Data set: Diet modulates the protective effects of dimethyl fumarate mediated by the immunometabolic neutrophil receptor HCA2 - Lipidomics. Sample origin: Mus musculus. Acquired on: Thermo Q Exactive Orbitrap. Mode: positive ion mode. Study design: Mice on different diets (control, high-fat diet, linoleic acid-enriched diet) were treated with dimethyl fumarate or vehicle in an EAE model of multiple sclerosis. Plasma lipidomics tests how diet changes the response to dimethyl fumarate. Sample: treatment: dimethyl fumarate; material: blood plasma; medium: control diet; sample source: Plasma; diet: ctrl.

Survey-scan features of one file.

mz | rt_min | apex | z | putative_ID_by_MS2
975.819 | 20.49 | 8.5e7 | - |
953.756 | 20.49 | 4.1e7 | 1 |
1809.494 | 20.49 | 2.4e7 | 1 |
1783.475 | 20.49 | 2.0e7 | 1 |
1000.832 | 20.54 | 2.5e7 | 1 | TG 62:10, C65H106O6 [M+NH4]+
950.814 | 20.59 | 2.9e8 | 1 |
929.755 | 20.59 | 1.1e8 | 1 |
860.771 | 20.59 | 1.1e8 | 1 |
886.786 | 20.59 | 8.4e7 | 1 | TG 53:4, C56H100O6 [M+NH4]+
1806.553 | 20.59 | 1.9e7 | 1 |
1831.562 | 20.59 | 1.4e7 | 1 |
865.726 | 20.59 | 1.2e7 | 1 |
924.800 | 20.63 | 1.1e9 | 1 |
912.801 | 20.63 | 2.3e7 | 1 | TG 55:5, C58H102O6 [M+NH4]+
625.519 | 20.63 | 2.1e7 | 1 |
928.813 | 20.63 | 1.1e7 | - |
829.799 | 20.68 | 1.7e9 | 1 |
570.547 | 20.68 | 3.0e8 | 1 |
834.754 | 20.68 | 1.4e8 | 1 |
828.793 | 20.68 | 1.1e8 | - |
523.472 | 20.68 | 9.0e7 | 1 | C33H64O5 [M+H-H2O]+
976.831 | 20.68 | 9.0e7 | 1 | C63H110NO6+
549.488 | 20.68 | 3.2e7 | 1 |
569.541 | 20.68 | 2.2e7 | - |
1666.494 | 20.68 | 2.1e7 | - |
1741.519 | 20.68 | 1.9e7 | - |
936.801 | 20.68 | 1.7e7 | 1 | C60H106NO6+
1717.517 | 20.68 | 1.6e7 | 1 |
1743.528 | 20.68 | 1.2e7 | 1 |
603.534 | 20.73 | 1.1e8 | 1 |
1686.552 | 20.73 | 5.7e7 | 1 |
822.755 | 20.73 | 4.4e7 | 1 | TG 48:1, C51H96O6 [M+NH4]+
1713.573 | 20.73 | 3.7e7 | 1 |
1691.504 | 20.73 | 2.6e7 | 1 |
1782.553 | 20.73 | 1.7e7 | - |
1808.574 | 20.73 | 1.7e7 | 1 |
1756.544 | 20.73 | 1.2e7 | - |
874.787 | 20.77 | 4.8e9 | 1 |
900.801 | 20.77 | 2.7e9 | 1 |
601.519 | 20.77 | 3.5e8 | 1 |
575.503 | 20.77 | 2.9e8 | 1 |
577.519 | 20.77 | 1.9e8 | 1 |
1731.538 | 20.77 | 1.9e8 | 1 |
1757.553 | 20.77 | 1.3e8 | 1 |
1736.490 | 20.77 | 8.1e7 | 1 |
1705.523 | 20.77 | 7.1e7 | 1 |
1783.567 | 20.77 | 5.1e7 | 1 |
857.760 | 20.77 | 3.8e7 | 1 |
884.779 | 20.77 | 1.7e7 | - |
1761.571 | 20.77 | 1.4e7 | - |
848.771 | 20.81 | 8.7e8 | 1 | TG 50:2, C53H98O6 [M+NH4]+
879.741 | 20.81 | 1.9e8 | 1 |
551.503 | 20.81 | 3.9e7 | 1 |
853.725 | 20.81 | 3.9e7 | 1 | C53H98O6 [M+Na]+
1710.475 | 20.81 | 3.2e7 | 1 |
1765.519 | 20.81 | 1.8e7 | - |
916.812 | 20.81 | 1.2e7 | 1 |
1786.585 | 20.81 | 1.2e7 | - |
905.756 | 20.86 | 1.1e8 | 1 |
1788.520 | 20.86 | 2.1e7 | 1 |
599.503 | 20.86 | 2.0e7 | 1 |
627.535 | 20.86 | 1.2e7 | 1 |
926.816 | 20.90 | 5.1e8 | 1 | TG 56:5, C59H104O6 [M+NH4]+
688.603 | 20.90 | 6.3e7 | 1 | CE 20:5, C47H74O2 [M+NH4]+
952.832 | 20.95 | 1.8e8 | 1 |
888.802 | 20.95 | 1.6e8 | 1 |
862.787 | 20.95 | 9.2e7 | 1 | TG 51:2, C54H100O6 [M+NH4]+
978.847 | 20.95 | 5.9e7 | 1 | TG 60:7, C63H108O6 [M+NH4]+
931.771 | 20.95 | 5.1e7 | 1 |
836.771 | 20.95 | 2.8e7 | 1 | TG 49:1, C52H98O6 [M+NH4]+
957.788 | 20.95 | 2.3e7 | 1 |
893.757 | 20.95 | 2.2e7 | 1 |
867.741 | 20.95 | 1.4e7 | 1 |
719.573 | 21.00 | 2.8e8 | 1 |
914.817 | 21.00 | 4.8e7 | 1 | TG 55:4, C58H104O6 [M+NH4]+
714.619 | 21.04 | 1.5e9 | 1 | CE 22:6, C49H76O2 [M+NH4]+
1599.401 | 21.04 | 1.6e7 | 1 |
876.803 | 21.09 | 2.9e9 | 1 | TG 52:2, C55H102O6 [M+NH4]+
850.787 | 21.09 | 6.9e8 | 1 |
577.519 | 21.09 | 3.5e8 | 1 |
603.535 | 21.09 | 2.8e8 | 1 |
881.756 | 21.09 | 1.8e8 | 1 |
1573.387 | 21.09 | 5.9e7 | 1 |
1735.569 | 21.09 | 5.0e7 | - |
1740.524 | 21.09 | 3.9e7 | 1 |
1761.585 | 21.09 | 3.5e7 | - |
1766.538 | 21.09 | 3.3e7 | 1 |
1578.341 | 21.09 | 3.1e7 | 1 |
1709.554 | 21.09 | 2.4e7 | - |
1549.382 | 21.09 | 1.1e7 | 1 |
902.817 | 21.14 | 1.6e9 | 1 | TG 54:3, C57H104O6 [M+NH4]+
928.832 | 21.14 | 4.2e8 | 1 | TG 56:4, C59H106O6 [M+NH4]+
907.771 | 21.14 | 1.2e8 | 1 |
824.770 | 21.14 | 1.0e8 | 1 |
551.503 | 21.14 | 6.6e7 | 1 |
855.742 | 21.14 | 4.3e7 | 1 |
1361.187 | 21.14 | 3.8e7 | - |
933.786 | 21.14 | 3.2e7 | 1 | C59H106NaO6+
629.550 | 21.14 | 2.1e7 | 1 |
664.603 | 21.18 | 6.9e7 | 1 | CE 18:3, C45H74O2 [M+NH4]+
954.847 | 21.18 | 5.5e7 | 1 | TG 58:5, C61H108O6 [M+NH4]+
728.634 | 21.18 | 4.3e7 | 1 |
1387.201 | 21.18 | 2.7e7 | - |
690.619 | 21.27 | 2.6e9 | 1 | CE 20:4, C47H76O2 [M+NH4]+
369.351 | 21.27 | 2.0e9 | 1 | C27H45+
1363.206 | 21.27 | 1.9e9 | 1 |
673.592 | 21.27 | 9.5e7 | 1 |
2035.786 | 21.27 | 6.4e7 | 1 |
1041.936 | 21.27 | 4.9e7 | 1 |
890.817 | 21.27 | 3.9e7 | 1 |
864.801 | 21.27 | 1.7e7 | 1 |
287.273 | 21.27 | 1.2e7 | 1 | C21H35+
695.573 | 21.32 | 3.6e8 | 1 |
1368.157 | 21.32 | 7.5e7 | 1 |
916.831 | 21.32 | 2.1e7 | 1 | TG 55:3, C58H106O6 [M+NH4]+
2040.738 | 21.32 | 1.2e7 | 1 |
1377.219 | 21.37 | 1.6e8 | - |
717.637 | 21.37 | 2.6e7 | - |
1389.215 | 21.37 | 2.2e7 | 1 |
721.589 | 21.37 | 1.6e7 | 1 |
904.833 | 21.41 | 4.2e8 | 1 |
878.818 | 21.41 | 3.5e8 | 1 | TG 52:1, C55H104O6 [M+NH4]+
930.848 | 21.41 | 2.2e8 | 1 |
704.634 | 21.41 | 1.4e8 | 1 | C48H82NO2+
383.367 | 21.41 | 1.1e8 | 1 |
852.802 | 21.41 | 8.9e7 | 1 |
956.864 | 21.41 | 5.9e7 | 1 |
909.788 | 21.41 | 5.6e7 | 1 | C57H106NaO6+
709.589 | 21.41 | 5.3e7 | 1 | C48H78NaO2+
883.773 | 21.41 | 4.7e7 | 1 | C55H104O6 [M+Na]+
605.551 | 21.41 | 4.2e7 | 1 | C39H73O4+
1391.232 | 21.41 | 3.3e7 | 1 |
935.804 | 21.41 | 3.0e7 | 1 |
579.535 | 21.41 | 2.5e7 | 1 |
886.823 | 21.41 | 1.9e7 | 1 |
631.566 | 21.41 | 1.5e7 | 1 | C41H76O5 [M+H-H2O]+
857.757 | 21.41 | 1.1e7 | - |
1339.203 | 21.46 | 7.2e7 | 1 |
1353.218 | 21.46 | 5.1e7 | 1 |
982.880 | 21.46 | 1.5e7 | 1 | TG 60:5, C63H112O6 [M+NH4]+
718.649 | 21.51 | 3.1e7 | 1 | CE 22:4, C49H80O2 [M+NH4]+
1368.238 | 21.51 | 2.7e7 | 1 |
1315.206 | 21.55 | 1.9e9 | 1 | C90H156NO4+
666.619 | 21.55 | 1.7e9 | 1 | CE 18:2, C45H76O2 [M+NH4]+
671.573 | 21.55 | 1.8e8 | 1 |
1963.788 | 21.55 | 1.6e8 | 1 |
1017.937 | 21.55 | 1.2e8 | 1 |
371.358 | 21.55 | 7.1e7 | 1 |
1298.180 | 21.55 | 2.9e7 | 1 | C90H153O4+
649.592 | 21.55 | 2.3e7 | 1 |
2613.375 | 21.55 | 1.4e7 | 1 |
1320.157 | 21.60 | 8.4e7 | 1 |
1968.735 | 21.60 | 2.4e7 | 1 |
918.848 | 21.60 | 1.3e7 | 1 | TG 55:2, C58H108O6 [M+NH4]+
698.592 | 21.60 | 1.2e7 | - |
1329.219 | 21.65 | 1.5e8 | 1 |
383.367 | 21.65 | 7.6e7 | 1 | C28H47+
680.634 | 21.65 | 7.4e7 | 1 |
862.823 | 21.65 | 3.7e7 | 1 |
1303.206 | 21.65 | 3.6e7 | 1 |
888.838 | 21.65 | 2.3e7 | 1 | C57H110NO5+
1334.173 | 21.65 | 2.1e7 | 1 |
565.555 | 21.65 | 1.9e7 | 1 |
589.555 | 21.65 | 1.7e7 | 1 | C39H73O3+
1977.802 | 21.65 | 1.4e7 | 1 |
1356.236 | 21.65 | 1.3e7 | 1 |
906.849 | 21.69 | 8.3e7 | 1 |
685.589 | 21.69 | 2.5e7 | 1 |
914.854 | 21.69 | 1.8e7 | 1 |
911.804 | 21.69 | 1.2e7 | 1 |
867.779 | 21.69 | 1.1e7 | 1 | C55H104NaO5+
932.865 | 21.74 | 7.3e7 | 1 |
958.880 | 21.74 | 5.7e7 | 1 | TG 58:3, C61H112O6 [M+NH4]+
397.383 | 21.74 | 3.2e7 | 1 |
694.649 | 21.74 | 3.1e7 | 1 |
880.833 | 21.74 | 2.8e7 | 1 | TG 52:0, C55H106O6 [M+NH4]+
699.605 | 21.74 | 1.6e7 | 1 |
937.820 | 21.74 | 1.1e7 | - |
984.896 | 21.78 | 2.9e7 | 1 | TG 60:4, C63H114O6 [M+NH4]+
1333.320 | 21.83 | 2.6e8 | 1 |
1984.930 | 21.83 | 1.3e8 | - |
1332.315 | 21.83 | 2.8e7 | - |
1338.274 | 21.83 | 2.4e7 | 1 |
1988.868 | 21.83 | 2.0e7 | 1 |
1316.298 | 21.83 | 1.2e7 | - |
369.351 | 21.88 | 8.9e8 | 1 | C27H45+
1326.279 | 21.88 | 7.2e8 | 1 |
1319.237 | 21.88 | 7.1e8 | 1 |
668.634 | 21.88 | 3.0e8 | 1 | CE 18:1, C45H78O2 [M+NH4]+
675.677 | 21.88 | 1.6e8 | 1 |
1976.885 | 21.88 | 1.3e8 | - |
1969.834 | 21.88 | 9.4e7 | 1 |
1019.952 | 21.88 | 8.0e7 | 1 |
1332.236 | 21.88 | 5.9e7 | 1 |
673.590 | 21.88 | 5.6e7 | 1 |
1324.190 | 21.88 | 5.3e7 | 1 |
1325.272 | 21.88 | 5.1e7 | - |
1026.996 | 21.88 | 4.6e7 | 1 |
1309.249 | 21.88 | 3.4e7 | 1 |
1302.209 | 21.88 | 3.0e7 | - |
1981.823 | 21.88 | 2.7e7 | 1 |
1974.778 | 21.88 | 1.5e7 | 1 |
1293.221 | 21.93 | 4.4e8 | 1 |
1300.263 | 21.93 | 1.6e8 | 1 |
1943.818 | 21.93 | 8.4e7 | 1 |
1950.871 | 21.93 | 5.8e7 | 1 |
1925.859 | 21.93 | 4.4e7 | 1 |
1276.194 | 21.93 | 3.4e7 | 1 |
890.854 | 21.93 | 2.8e7 | 1 |
916.869 | 21.93 | 2.2e7 | 1 |
1955.812 | 21.93 | 1.4e7 | 1 |
1299.256 | 21.93 | 1.1e7 | - |
1267.206 | 21.97 | 1.7e8 | 1 |
1917.803 | 21.97 | 9.0e7 | 1 |
1891.788 | 21.97 | 5.4e7 | 1 |
642.618 | 21.97 | 4.5e7 | 1 |
1298.175 | 21.97 | 4.1e7 | 1 |
1250.179 | 21.97 | 2.9e7 | 1 |
1922.752 | 21.97 | 2.6e7 | 1 |
934.880 | 21.97 | 1.8e7 | 1 |
1948.767 | 21.97 | 1.7e7 | 1 |
1306.222 | 21.97 | 1.5e7 | - |
1307.233 | 22.02 | 4.0e7 | 1 |
960.896 | 22.02 | 2.8e7 | 1 | TG 58:2, C61H114O6 [M+NH4]+
1272.160 | 22.02 | 2.7e7 | 1 |
383.367 | 22.02 | 2.5e7 | 1 | C28H47+
986.911 | 22.02 | 1.9e7 | 1 |
1896.739 | 22.02 | 1.8e7 | 1 |
874.786 | 22.06 | 2.8e7 | 1 |
872.771 | 22.06 | 1.8e7 | 1 |
898.786 | 22.06 | 1.7e7 | 1 |
900.801 | 22.06 | 1.6e7 | 1 |
1281.221 | 22.06 | 1.5e7 | 1 |
876.800 | 22.06 | 1.4e7 | 1 |
695.574 | 22.06 | 1.4e7 | 1 |
892.872 | 22.16 | 1.6e7 | 1 |
619.604 | 22.16 | 1.3e7 | 1 |
944.903 | 22.16 | 1.3e7 | 1 |
897.827 | 22.16 | 1.2e7 | 1 |
918.887 | 22.21 | 1.8e7 | 1 |
593.588 | 22.21 | 1.5e7 | 1 |
923.843 | 22.21 | 1.1e7 | 1 |
1323.271 | 22.35 | 2.7e7 | 1 |
1328.224 | 22.35 | 2.6e7 | 1 |
